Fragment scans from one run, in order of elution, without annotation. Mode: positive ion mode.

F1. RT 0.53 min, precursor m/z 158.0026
125.0027:100 106.9923:80 97.0081:60 78.9976:19 84.9603:10 158.0028:3 102.9706:2

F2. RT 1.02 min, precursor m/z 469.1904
469.1906:100 255.0950:12 410.1526:12 237.0842:7 451.1794:3 196.0582:2 272.1119:1 165.0638:1 410.2049:1 247.0492:1 338.1378:1 215.2517:1 434.7893:1 206.7654:1

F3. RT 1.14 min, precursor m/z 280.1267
221.0895:100 280.1293:42 166.0723:35 195.0739:4 262.1167:3 120.0814:3 134.0966:3 263.1002:2 150.0777:2

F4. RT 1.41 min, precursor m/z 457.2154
457.2159:100 242.0994:21 298.1256:14 238.1055:7 164.0682:3 197.1136:3 182.0798:2 134.0966:2 80.9481:2

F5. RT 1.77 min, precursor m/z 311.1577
166.0839:100 293.1610:38 122.0715:24 136.0370:13 123.0793:8 209.1163:5 237.1117:5 263.1510:4 207.1244:3 207.0774:3 81.0454:3 165.1138:3 219.1108:3 148.0870:3 279.1303:3 211.1192:2 279.0967:2

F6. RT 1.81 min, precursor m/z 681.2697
681.2708:100 255.0949:11 622.2313:11 469.1894:8 451.1775:7 467.1747:7 408.1411:7 297.3368:4 237.0842:4 407.0474:4 439.8045:4 349.1352:4 84.0916:3 130.8938:3

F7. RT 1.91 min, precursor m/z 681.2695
681.2695:100 255.0952:14 622.2327:10 467.1757:6 237.0859:6 451.1795:6 410.1534:5 408.1373:4 469.1887:3 485.2245:3 673.0554:3 273.0042:3 420.8564:2 172.0181:2 196.9494:2 253.0779:2 111.9654:2 81.1044:2 107.0340:2

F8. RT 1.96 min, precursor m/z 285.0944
285.0948:100 86.0971:3 225.1249:2 267.1368:2 169.0472:2 241.1327:2 253.1300:2 236.1021:2 140.0707:2 226.1448:2 84.0450:2 97.0652:2 165.0882:2 139.0378:2 267.1739:2 99.0445:2 84.0815:2 119.0857:1 211.1097:1 193.0871:1 240.1318:1 137.0719:1

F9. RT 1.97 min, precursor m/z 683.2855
683.2850:100 232.1178:17 255.0952:13 469.1922:11 624.2515:7 410.1551:5 451.1806:5 193.0959:3 135.1481:3 93.9423:3

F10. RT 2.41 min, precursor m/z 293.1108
293.1114:100 275.1389:44 247.1447:20 261.1234:19 243.1127:7 265.0056:3 215.1206:3 219.1500:3 165.1134:2 126.1278:2 187.1119:2 246.9954:2 234.1840:2 275.1057:2 140.1070:2 98.0608:2 257.1273:2 107.0861:1 85.0291:1 158.1183:1 216.1255:1 83.0498:1

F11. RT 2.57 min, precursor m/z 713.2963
285.1056:100 481.1904:99 713.2955:96 255.0951:42 422.1522:24 267.0962:24 237.0848:21 138.0529:10 368.1431:10 178.0475:7 193.0590:6 390.1288:5 232.1184:4 196.0588:3 261.3054:3 625.1026:3 226.0703:3

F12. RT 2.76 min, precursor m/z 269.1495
269.1521:100 141.0658:26 121.0287:13 195.1130:13 124.0759:9 167.0450:8 97.0653:8 96.0446:6 157.0976:6 84.0814:5 126.0915:5 251.1389:4 124.0395:4 122.0321:4 145.1013:3 149.0962:3 125.0712:3 180.1021:3 182.1367:3 237.1226:3 87.0810:3 83.0498:3

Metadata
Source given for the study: environmental samples
Acquired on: Q Exactive
Preparation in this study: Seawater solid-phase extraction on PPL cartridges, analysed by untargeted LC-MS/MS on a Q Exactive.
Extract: PPL solid-phase extraction
Material: coastal sea water DOM
Project: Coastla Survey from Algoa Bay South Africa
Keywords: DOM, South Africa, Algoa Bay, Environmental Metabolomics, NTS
